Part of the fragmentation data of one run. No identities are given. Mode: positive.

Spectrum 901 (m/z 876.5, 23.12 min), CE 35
446.1 -> 5.0,
463.1 -> 3.9,
761.9 -> 15.2,
782.5 -> 4.5,
811.4 -> 4.6,
816.2 -> 4.7,
828.5 -> 10.7,
832.0 -> 4.3,
840.3 -> 18.9,
841.6 -> 6.8,
846.4 -> 9.9,
856.7 -> 6.7,
858.3 -> 100.0,
859.5 -> 21.9

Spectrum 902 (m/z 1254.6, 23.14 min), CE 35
630.2 -> 5.1,
657.6 -> 9.1,
675.3 -> 5.2,
1015.2 -> 6.4,
1062.8 -> 6.1,
1189.6 -> 5.2,
1206.6 -> 29.8,
1217.7 -> 6.9,
1218.7 -> 20.5,
1219.8 -> 16.0,
1224.7 -> 34.9,
1235.9 -> 17.9,
1236.6 -> 100.0,
1237.8 -> 25.9

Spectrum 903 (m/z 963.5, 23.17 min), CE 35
402.2 -> 7.2,
483.1 -> 7.6,
545.1 -> 7.5,
847.6 -> 9.2,
848.8 -> 17.8,
869.1 -> 7.1,
915.6 -> 26.9,
927.0 -> 8.7,
927.7 -> 9.7,
928.4 -> 6.6,
933.5 -> 41.0,
944.8 -> 37.1,
945.5 -> 100.0,
946.5 -> 28.0

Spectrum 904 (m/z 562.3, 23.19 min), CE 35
359.3 -> 7.5,
448.0 -> 11.7,
467.9 -> 9.7,
468.9 -> 12.4,
514.3 -> 8.4,
516.0 -> 7.7,
526.1 -> 14.8,
532.4 -> 9.4,
543.3 -> 13.6,
544.2 -> 100.0,
545.3 -> 29.4,
546.4 -> 7.2,
547.4 -> 9.8,
552.9 -> 9.9

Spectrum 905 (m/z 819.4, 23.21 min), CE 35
577.5 -> 13.6,
704.8 -> 65.7,
705.8 -> 12.5,
772.8 -> 12.9,
775.4 -> 12.9,
782.9 -> 24.6,
783.7 -> 13.5,
784.4 -> 15.7,
789.3 -> 21.5,
792.5 -> 17.5,
799.5 -> 16.1,
800.7 -> 88.9,
801.5 -> 100.0,
802.4 -> 29.5

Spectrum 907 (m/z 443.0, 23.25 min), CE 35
200.0 -> 21.5,
232.1 -> 15.6,
265.1 -> 36.1,
266.1 -> 83.2,
323.0 -> 9.9,
336.1 -> 9.7,
348.9 -> 17.1,
399.1 -> 12.2,
406.9 -> 12.5,
422.8 -> 8.6,
424.3 -> 38.3,
424.9 -> 100.0,
426.1 -> 66.9,
442.8 -> 8.7

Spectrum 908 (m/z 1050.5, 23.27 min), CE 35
471.1 -> 5.8,
876.4 -> 7.2,
936.8 -> 8.1,
972.3 -> 5.7,
985.7 -> 6.0,
1002.5 -> 20.0,
1003.7 -> 6.8,
1007.8 -> 14.1,
1014.4 -> 15.8,
1015.4 -> 17.0,
1020.7 -> 27.1,
1031.9 -> 22.2,
1032.5 -> 100.0,
1033.5 -> 22.4

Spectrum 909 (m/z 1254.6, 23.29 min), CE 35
675.5 -> 7.6,
1050.6 -> 6.6,
1160.7 -> 6.1,
1189.8 -> 6.5,
1190.5 -> 6.1,
1200.4 -> 6.2,
1201.0 -> 10.5,
1206.7 -> 17.6,
1216.2 -> 8.1,
1218.6 -> 16.3,
1219.6 -> 6.5,
1224.6 -> 19.7,
1236.6 -> 100.0,
1237.8 -> 30.6

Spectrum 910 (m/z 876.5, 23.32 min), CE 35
761.8 -> 25.0,
762.9 -> 9.7,
811.5 -> 8.7,
816.6 -> 10.9,
828.6 -> 11.6,
829.5 -> 11.5,
831.3 -> 8.6,
840.0 -> 25.4,
840.8 -> 8.7,
841.5 -> 17.1,
846.5 -> 10.4,
857.5 -> 46.9,
858.4 -> 100.0,
859.4 -> 32.6

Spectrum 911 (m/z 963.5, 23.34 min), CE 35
545.5 -> 7.9,
848.7 -> 24.5,
871.0 -> 10.1,
903.4 -> 13.1,
915.6 -> 16.0,
916.6 -> 7.6,
919.6 -> 8.2,
927.0 -> 25.9,
927.7 -> 17.4,
933.6 -> 27.3,
944.9 -> 33.2,
945.6 -> 100.0,
946.5 -> 25.1,
948.7 -> 9.6

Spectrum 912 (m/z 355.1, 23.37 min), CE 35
260.9 -> 3.9,
266.4 -> 7.6,
267.1 -> 100.0,
270.0 -> 3.8,
284.3 -> 4.1,
285.0 -> 12.9,
311.0 -> 5.0,
326.5 -> 5.0,
335.0 -> 3.3,
336.3 -> 9.0,
337.0 -> 53.5,
338.1 -> 8.0,
339.1 -> 5.9,
354.7 -> 4.4

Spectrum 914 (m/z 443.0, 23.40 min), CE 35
156.0 -> 8.3,
200.1 -> 30.6,
265.0 -> 24.3,
266.0 -> 97.9,
323.1 -> 9.3,
336.0 -> 12.6,
348.9 -> 17.7,
399.0 -> 8.7,
407.2 -> 13.6,
422.8 -> 9.6,
424.5 -> 100.0,
425.2 -> 60.8,
426.1 -> 49.2,
442.8 -> 13.6

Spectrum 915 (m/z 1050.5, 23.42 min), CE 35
935.7 -> 10.5,
988.2 -> 7.6,
1001.5 -> 9.0,
1002.7 -> 21.6,
1003.7 -> 8.7,
1007.7 -> 8.0,
1013.7 -> 12.0,
1014.6 -> 19.2,
1015.6 -> 18.9,
1020.6 -> 32.0,
1029.0 -> 8.4,
1031.6 -> 33.5,
1032.6 -> 100.0,
1033.6 -> 30.0

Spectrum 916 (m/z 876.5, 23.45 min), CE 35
740.1 -> 12.3,
761.9 -> 30.1,
762.6 -> 9.6,
822.2 -> 10.1,
831.2 -> 13.8,
839.1 -> 9.6,
840.0 -> 24.5,
841.0 -> 12.4,
846.0 -> 11.4,
846.8 -> 9.9,
855.6 -> 9.1,
857.6 -> 59.5,
858.4 -> 100.0,
859.4 -> 49.6

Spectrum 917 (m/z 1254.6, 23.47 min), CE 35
732.2 -> 7.4,
756.6 -> 5.9,
797.4 -> 5.4,
1065.5 -> 5.9,
1173.7 -> 5.9,
1205.1 -> 7.7,
1206.8 -> 13.3,
1218.9 -> 29.0,
1219.7 -> 24.1,
1221.8 -> 14.7,
1223.9 -> 7.7,
1224.8 -> 10.9,
1236.6 -> 100.0,
1237.6 -> 20.8

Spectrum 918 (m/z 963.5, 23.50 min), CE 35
545.4 -> 8.4,
696.2 -> 7.8,
819.4 -> 7.6,
848.9 -> 24.9,
915.3 -> 33.1,
916.6 -> 8.8,
918.1 -> 15.2,
919.5 -> 8.3,
927.1 -> 19.8,
933.4 -> 30.0,
942.8 -> 11.1,
944.6 -> 31.2,
945.5 -> 100.0,
946.5 -> 30.1

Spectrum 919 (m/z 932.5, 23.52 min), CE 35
758.5 -> 26.0,
817.6 -> 47.4,
818.7 -> 13.0,
827.7 -> 17.3,
872.8 -> 22.4,
877.8 -> 11.0,
888.8 -> 20.9,
896.0 -> 23.2,
896.9 -> 16.6,
901.7 -> 14.1,
902.6 -> 49.5,
913.9 -> 100.0,
914.7 -> 94.2,
915.6 -> 37.9

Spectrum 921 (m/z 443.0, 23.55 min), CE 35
200.1 -> 29.6,
232.0 -> 7.8,
265.0 -> 27.3,
266.0 -> 83.0,
323.1 -> 12.6,
329.0 -> 7.5,
336.1 -> 10.7,
348.9 -> 13.5,
399.0 -> 9.6,
407.1 -> 13.0,
414.6 -> 8.7,
424.4 -> 47.5,
425.0 -> 100.0,
426.0 -> 56.1

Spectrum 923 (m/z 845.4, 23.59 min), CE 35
730.7 -> 51.5,
731.7 -> 23.2,
783.5 -> 18.3,
796.8 -> 19.8,
798.7 -> 18.1,
801.0 -> 21.7,
808.7 -> 32.9,
809.6 -> 20.9,
815.6 -> 60.1,
824.7 -> 24.8,
826.0 -> 19.4,
826.9 -> 98.7,
827.7 -> 100.0,
828.5 -> 27.3

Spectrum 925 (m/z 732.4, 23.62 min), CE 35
446.2 -> 12.1,
617.9 -> 34.3,
618.9 -> 11.2,
639.0 -> 10.2,
670.3 -> 9.3,
685.4 -> 12.2,
686.1 -> 16.7,
695.8 -> 21.6,
697.0 -> 12.9,
702.3 -> 17.2,
713.8 -> 100.0,
714.8 -> 69.9,
715.6 -> 28.4,
717.1 -> 11.4

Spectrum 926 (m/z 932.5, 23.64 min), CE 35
817.9 -> 32.5,
839.0 -> 12.6,
884.6 -> 17.9,
885.8 -> 28.6,
888.7 -> 31.7,
895.5 -> 13.7,
896.6 -> 10.8,
902.5 -> 35.9,
907.2 -> 10.6,
911.9 -> 31.7,
913.9 -> 100.0,
914.7 -> 83.0,
915.5 -> 33.2,
916.2 -> 12.2

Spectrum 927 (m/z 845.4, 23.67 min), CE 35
708.7 -> 11.4,
709.7 -> 9.3,
730.8 -> 48.5,
731.9 -> 13.5,
785.4 -> 10.5,
798.8 -> 20.8,
801.4 -> 11.7,
808.7 -> 18.0,
809.4 -> 17.9,
815.5 -> 18.5,
825.5 -> 10.5,
826.6 -> 54.1,
827.5 -> 100.0,
828.4 -> 26.1

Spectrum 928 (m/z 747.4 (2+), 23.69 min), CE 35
545.3 -> 19.2,
610.9 -> 13.4,
617.3 -> 12.0,
618.3 -> 22.4,
631.7 -> 10.8,
632.8 -> 50.2,
687.7 -> 14.3,
700.7 -> 12.9,
710.6 -> 24.0,
727.1 -> 14.4,
728.7 -> 100.0,
729.5 -> 82.7,
732.1 -> 12.0,
738.7 -> 12.3

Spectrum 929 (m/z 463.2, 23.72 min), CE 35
349.0 -> 9.6,
368.9 -> 10.2,
369.8 -> 6.9,
414.8 -> 6.0,
418.9 -> 7.2,
421.7 -> 5.9,
426.4 -> 6.7,
427.2 -> 15.0,
428.1 -> 10.4,
433.2 -> 7.8,
435.1 -> 9.3,
443.0 -> 6.4,
445.0 -> 100.0,
446.1 -> 26.8

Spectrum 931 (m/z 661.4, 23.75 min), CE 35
546.8 -> 19.3,
566.8 -> 8.2,
567.8 -> 4.4,
601.3 -> 6.3,
615.0 -> 4.4,
616.9 -> 5.7,
617.5 -> 11.1,
624.8 -> 5.9,
626.3 -> 11.0,
627.4 -> 7.3,
643.2 -> 100.0,
644.4 -> 22.9,
651.1 -> 6.1,
652.0 -> 4.9

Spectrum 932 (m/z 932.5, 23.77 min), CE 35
758.6 -> 10.8,
817.8 -> 35.0,
872.1 -> 12.5,
883.8 -> 12.6,
885.8 -> 14.2,
888.5 -> 26.8,
889.6 -> 16.6,
895.8 -> 22.3,
896.7 -> 11.9,
902.5 -> 30.5,
910.4 -> 10.8,
913.6 -> 53.8,
914.4 -> 100.0,
915.4 -> 41.4

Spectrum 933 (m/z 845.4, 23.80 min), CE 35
709.1 -> 12.3,
731.0 -> 43.0,
748.9 -> 9.4,
784.3 -> 16.1,
797.2 -> 11.6,
798.7 -> 16.9,
808.5 -> 12.6,
809.3 -> 13.6,
810.3 -> 16.4,
813.2 -> 21.0,
815.5 -> 38.0,
826.7 -> 64.7,
827.5 -> 100.0,
828.4 -> 32.5

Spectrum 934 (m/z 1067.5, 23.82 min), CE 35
867.6 -> 12.8,
875.5 -> 9.3,
893.5 -> 12.5,
910.9 -> 11.2,
911.6 -> 100.0,
953.0 -> 9.8,
1005.3 -> 9.8,
1007.7 -> 13.4,
1023.5 -> 43.3,
1030.7 -> 11.8,
1036.0 -> 12.1,
1037.4 -> 11.4,
1049.1 -> 46.4,
1049.7 -> 72.0

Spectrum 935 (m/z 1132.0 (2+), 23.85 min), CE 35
1017.5 -> 15.3,
1024.8 -> 21.7,
1069.7 -> 15.2,
1083.4 -> 17.7,
1087.5 -> 19.0,
1101.7 -> 35.6,
1105.6 -> 31.4,
1110.5 -> 100.0,
1111.1 -> 58.0,
1111.8 -> 17.3,
1113.8 -> 62.7,
1114.6 -> 54.9,
1115.4 -> 24.1,
1123.6 -> 15.1

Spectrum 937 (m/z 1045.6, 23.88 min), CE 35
391.2 -> 6.2,
758.6 -> 15.0,
827.6 -> 9.5,
845.5 -> 7.1,
983.5 -> 8.0,
985.6 -> 5.6,
997.5 -> 8.0,
1001.7 -> 21.3,
1009.3 -> 12.7,
1010.4 -> 6.8,
1015.6 -> 32.3,
1026.8 -> 18.7,
1027.7 -> 100.0,
1028.6 -> 29.5

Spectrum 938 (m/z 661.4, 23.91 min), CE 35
546.9 -> 24.1,
547.9 -> 9.6,
615.7 -> 9.9,
617.5 -> 19.6,
625.0 -> 15.6,
625.7 -> 13.9,
626.5 -> 12.9,
631.3 -> 11.8,
638.9 -> 9.7,
642.2 -> 18.7,
642.8 -> 69.0,
643.5 -> 100.0,
644.5 -> 31.3,
651.7 -> 12.1

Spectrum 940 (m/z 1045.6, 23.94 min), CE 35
573.1 -> 5.9,
741.5 -> 6.2,
758.5 -> 10.4,
845.5 -> 7.0,
930.8 -> 13.6,
997.7 -> 7.1,
1001.7 -> 22.6,
1009.4 -> 9.6,
1010.5 -> 7.4,
1014.9 -> 10.2,
1015.7 -> 21.7,
1026.8 -> 14.0,
1027.6 -> 100.0,
1028.6 -> 35.8

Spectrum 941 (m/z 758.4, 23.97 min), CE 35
643.8 -> 47.3,
645.0 -> 15.3,
694.6 -> 87.7,
698.6 -> 25.8,
714.1 -> 19.7,
714.8 -> 17.4,
721.6 -> 16.4,
722.5 -> 19.9,
723.4 -> 20.0,
728.6 -> 12.5,
739.1 -> 19.1,
739.8 -> 64.9,
740.5 -> 100.0,
741.5 -> 45.9

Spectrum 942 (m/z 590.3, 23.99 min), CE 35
475.9 -> 20.9,
495.9 -> 16.9,
496.9 -> 13.9,
543.8 -> 11.9,
546.4 -> 30.8,
554.0 -> 15.4,
555.1 -> 20.5,
560.0 -> 12.2,
569.9 -> 12.0,
571.3 -> 28.4,
572.1 -> 100.0,
573.1 -> 63.8,
580.8 -> 17.3,
581.6 -> 14.4

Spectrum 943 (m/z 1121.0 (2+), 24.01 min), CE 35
1006.7 -> 18.9,
1025.5 -> 14.9,
1046.2 -> 14.1,
1058.3 -> 31.0,
1067.6 -> 30.3,
1076.6 -> 17.2,
1077.5 -> 25.1,
1082.5 -> 22.9,
1084.5 -> 21.1,
1085.5 -> 25.1,
1090.6 -> 49.9,
1093.1 -> 17.2,
1102.5 -> 74.2,
1103.5 -> 100.0

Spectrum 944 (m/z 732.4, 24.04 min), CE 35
617.8 -> 70.3,
618.9 -> 15.2,
638.8 -> 18.4,
672.7 -> 13.0,
685.9 -> 21.6,
686.7 -> 14.3,
695.4 -> 20.3,
696.2 -> 26.9,
701.9 -> 36.1,
713.2 -> 31.3,
713.8 -> 85.5,
714.6 -> 100.0,
715.5 -> 48.8,
722.9 -> 23.6

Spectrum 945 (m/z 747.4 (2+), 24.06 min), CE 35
618.4 -> 19.8,
632.8 -> 41.2,
633.8 -> 15.6,
674.0 -> 17.2,
700.9 -> 12.5,
710.4 -> 25.6,
711.3 -> 21.4,
714.9 -> 13.8,
717.2 -> 13.2,
728.1 -> 14.1,
728.9 -> 100.0,
729.7 -> 45.4,
731.6 -> 13.4,
738.7 -> 13.6

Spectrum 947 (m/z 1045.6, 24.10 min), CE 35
521.3 -> 8.4,
741.6 -> 7.6,
758.5 -> 13.9,
828.7 -> 7.8,
845.6 -> 6.9,
930.3 -> 6.3,
968.2 -> 5.5,
1001.6 -> 21.8,
1009.2 -> 8.3,
1010.4 -> 13.3,
1015.6 -> 21.2,
1026.8 -> 15.6,
1027.6 -> 100.0,
1028.7 -> 34.7

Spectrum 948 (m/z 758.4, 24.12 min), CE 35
643.9 -> 25.3,
685.6 -> 10.2,
694.4 -> 56.6,
695.1 -> 32.4,
698.6 -> 9.3,
713.9 -> 9.3,
714.6 -> 16.3,
722.0 -> 11.8,
723.2 -> 9.6,
739.3 -> 21.6,
740.3 -> 100.0,
741.4 -> 47.5,
742.5 -> 11.2,
749.0 -> 12.6

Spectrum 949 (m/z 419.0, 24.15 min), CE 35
325.1 -> 11.3,
330.0 -> 3.8,
343.1 -> 3.3,
375.1 -> 6.6,
377.1 -> 2.9,
383.0 -> 10.9,
388.1 -> 3.2,
398.6 -> 4.4,
400.1 -> 20.4,
400.9 -> 100.0,
402.0 -> 11.2,
403.0 -> 7.8,
410.2 -> 3.7,
418.9 -> 7.6

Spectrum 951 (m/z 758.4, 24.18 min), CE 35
643.9 -> 32.9,
685.2 -> 11.8,
685.9 -> 15.4,
694.6 -> 100.0,
698.4 -> 19.6,
711.7 -> 13.4,
714.5 -> 29.4,
722.3 -> 11.3,
738.3 -> 12.3,
739.7 -> 70.8,
740.5 -> 70.9,
741.4 -> 48.2,
742.6 -> 11.9,
749.6 -> 11.5

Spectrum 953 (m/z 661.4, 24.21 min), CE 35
359.2 -> 7.5,
546.8 -> 25.5,
566.8 -> 13.5,
617.3 -> 14.4,
624.4 -> 13.5,
625.8 -> 10.9,
626.5 -> 9.6,
627.5 -> 7.7,
631.4 -> 12.1,
641.1 -> 11.8,
642.7 -> 72.2,
643.5 -> 100.0,
644.5 -> 24.7,
651.7 -> 17.2

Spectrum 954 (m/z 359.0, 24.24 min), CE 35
245.2 -> 4.4,
265.0 -> 4.0,
271.0 -> 3.4,
311.1 -> 3.0,
315.1 -> 4.6,
317.7 -> 3.8,
323.0 -> 5.1,
324.1 -> 4.1,
325.2 -> 3.4,
331.1 -> 3.2,
340.2 -> 17.1,
341.0 -> 100.0,
342.0 -> 18.2,
359.0 -> 6.3

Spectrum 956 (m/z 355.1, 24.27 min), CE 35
261.1 -> 3.5,
267.0 -> 100.0,
270.1 -> 5.5,
284.8 -> 13.8,
309.0 -> 3.2,
311.1 -> 6.0,
319.1 -> 3.4,
327.1 -> 3.6,
335.0 -> 2.9,
336.3 -> 11.6,
337.0 -> 58.2,
338.0 -> 8.0,
339.0 -> 5.7,
354.9 -> 3.5

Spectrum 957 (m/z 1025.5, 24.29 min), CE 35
794.8 -> 26.7,
804.5 -> 26.5,
813.5 -> 41.4,
822.2 -> 35.0,
865.4 -> 25.3,
875.4 -> 92.0,
888.9 -> 19.1,
893.4 -> 88.2,
911.2 -> 31.3,
989.5 -> 17.5,
994.6 -> 23.2,
1006.7 -> 85.4,
1007.5 -> 100.0,
1008.5 -> 99.9

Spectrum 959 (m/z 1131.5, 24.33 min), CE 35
975.4 -> 8.0,
1040.7 -> 22.7,
1069.8 -> 13.5,
1083.7 -> 12.9,
1087.6 -> 36.1,
1089.6 -> 8.4,
1091.4 -> 10.2,
1095.4 -> 12.2,
1096.5 -> 10.9,
1101.0 -> 21.1,
1101.7 -> 23.2,
1112.6 -> 25.7,
1113.6 -> 100.0,
1114.5 -> 34.4

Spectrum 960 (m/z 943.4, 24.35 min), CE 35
827.5 -> 13.5,
828.7 -> 36.7,
852.6 -> 37.9,
883.5 -> 11.0,
895.5 -> 14.8,
896.7 -> 14.7,
905.1 -> 11.2,
907.6 -> 15.6,
912.6 -> 22.7,
913.5 -> 42.6,
916.0 -> 12.9,
925.0 -> 66.4,
925.7 -> 100.0,
926.7 -> 52.3

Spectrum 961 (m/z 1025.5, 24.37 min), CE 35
794.4 -> 21.7,
804.5 -> 20.0,
822.3 -> 32.3,
875.5 -> 91.8,
893.3 -> 73.4,
910.8 -> 23.9,
963.4 -> 19.9,
964.7 -> 30.5,
981.3 -> 18.8,
989.2 -> 20.4,
990.5 -> 38.7,
1006.7 -> 46.0,
1007.4 -> 100.0,
1008.3 -> 92.9

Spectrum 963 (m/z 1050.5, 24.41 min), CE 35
935.8 -> 13.9,
987.0 -> 5.8,
989.0 -> 7.1,
1002.6 -> 10.7,
1005.6 -> 6.4,
1006.5 -> 6.9,
1007.7 -> 9.3,
1014.4 -> 25.1,
1015.7 -> 9.9,
1020.5 -> 45.8,
1028.3 -> 9.6,
1031.9 -> 43.8,
1032.7 -> 100.0,
1033.6 -> 23.7

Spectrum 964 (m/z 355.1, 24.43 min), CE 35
261.1 -> 3.9,
266.9 -> 100.0,
269.3 -> 2.6,
270.2 -> 2.9,
284.4 -> 3.8,
285.1 -> 11.8,
310.8 -> 5.2,
319.1 -> 2.5,
327.0 -> 3.9,
335.0 -> 2.6,
336.9 -> 46.4,
337.9 -> 9.3,
338.9 -> 3.7,
354.8 -> 5.0

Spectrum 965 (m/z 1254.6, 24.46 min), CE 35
470.5 -> 14.2,
1050.4 -> 20.1,
1069.7 -> 20.8,
1110.5 -> 12.1,
1206.7 -> 26.2,
1210.4 -> 25.9,
1217.9 -> 28.2,
1218.7 -> 15.1,
1219.6 -> 23.8,
1224.4 -> 29.0,
1225.5 -> 26.2,
1236.2 -> 100.0,
1237.1 -> 53.4,
1237.9 -> 15.6

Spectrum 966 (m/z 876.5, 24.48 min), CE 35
739.7 -> 17.6,
761.7 -> 50.2,
762.6 -> 10.9,
816.7 -> 19.7,
828.4 -> 19.6,
831.4 -> 100.0,
832.6 -> 34.5,
839.4 -> 16.6,
840.2 -> 16.5,
846.4 -> 14.5,
855.5 -> 26.0,
857.6 -> 73.1,
858.5 -> 91.2,
859.6 -> 31.0

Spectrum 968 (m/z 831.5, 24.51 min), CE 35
362.3 -> 21.9,
475.4 -> 12.0,
532.3 -> 43.6,
631.4 -> 35.6,
649.2 -> 10.2,
667.5 -> 17.5,
685.4 -> 13.2,
703.5 -> 17.2,
716.8 -> 24.7,
784.7 -> 12.5,
794.8 -> 12.2,
801.2 -> 14.7,
812.8 -> 25.9,
813.6 -> 100.0

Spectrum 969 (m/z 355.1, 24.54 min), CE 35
260.9 -> 2.3,
267.0 -> 100.0,
270.0 -> 4.8,
284.9 -> 13.9,
309.2 -> 2.7,
310.7 -> 4.2,
313.9 -> 2.1,
319.0 -> 2.4,
326.1 -> 2.8,
326.9 -> 2.2,
336.9 -> 46.0,
338.0 -> 6.6,
339.2 -> 3.7,
354.8 -> 3.8

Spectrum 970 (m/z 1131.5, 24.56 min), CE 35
1003.4 -> 6.2,
1022.7 -> 6.9,
1040.6 -> 20.6,
1069.4 -> 5.7,
1083.7 -> 13.7,
1087.6 -> 11.1,
1094.9 -> 10.4,
1095.7 -> 11.9,
1096.6 -> 17.9,
1101.5 -> 18.4,
1104.4 -> 8.1,
1110.6 -> 26.5,
1113.6 -> 100.0,
1114.7 -> 26.5

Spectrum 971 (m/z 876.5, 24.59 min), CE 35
739.9 -> 10.6,
761.9 -> 31.1,
762.8 -> 12.8,
828.5 -> 11.0,
831.5 -> 89.1,
832.6 -> 27.6,
839.7 -> 18.0,
840.6 -> 15.2,
846.5 -> 11.2,
855.4 -> 22.9,
856.5 -> 16.2,
857.6 -> 71.9,
858.5 -> 100.0,
859.6 -> 44.0

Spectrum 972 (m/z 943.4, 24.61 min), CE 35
807.6 -> 10.7,
827.7 -> 14.7,
828.9 -> 13.5,
852.6 -> 24.9,
883.6 -> 7.4,
895.2 -> 15.0,
907.2 -> 31.1,
908.3 -> 10.2,
910.6 -> 7.6,
913.3 -> 12.4,
916.2 -> 11.4,
920.9 -> 11.4,
925.3 -> 100.0,
926.5 -> 30.1

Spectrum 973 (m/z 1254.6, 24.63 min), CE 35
876.1 -> 14.2,
1189.1 -> 11.6,
1190.3 -> 13.6,
1206.6 -> 17.6,
1208.7 -> 13.7,
1218.6 -> 23.2,
1219.5 -> 11.8,
1223.4 -> 12.6,
1224.8 -> 18.7,
1227.4 -> 11.5,
1232.5 -> 13.3,
1235.5 -> 27.7,
1236.5 -> 100.0,
1237.6 -> 29.0

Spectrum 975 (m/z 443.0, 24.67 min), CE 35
200.1 -> 16.0,
265.0 -> 15.4,
266.1 -> 55.9,
323.1 -> 10.0,
348.9 -> 10.1,
398.3 -> 8.6,
401.9 -> 8.2,
407.1 -> 14.3,
413.2 -> 6.4,
415.0 -> 7.0,
424.3 -> 32.5,
425.0 -> 100.0,
426.1 -> 43.0,
442.8 -> 7.3

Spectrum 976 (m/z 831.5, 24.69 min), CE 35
362.3 -> 15.6,
532.4 -> 48.6,
631.6 -> 23.0,
649.4 -> 14.5,
667.4 -> 16.1,
685.4 -> 12.4,
703.5 -> 18.7,
716.8 -> 30.8,
786.1 -> 11.7,
795.2 -> 20.3,
811.7 -> 10.4,
812.8 -> 82.4,
813.6 -> 100.0,
814.4 -> 13.6

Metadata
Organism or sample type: Homo sapiens
Acquired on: Thermo LTQ XL
Material: sweat
Fraction: gel slice 12
Method: gel loaded with 175ug_Peptide
Treatment: exercise on treadmill
Sample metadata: chromatography: Reversed phase; Easy-Spray PepMap 50µm x 150µm, 100Å, 2µm
Study: The in-gel proteomic characterization of exercise-induced sweat - (part III)
Accession: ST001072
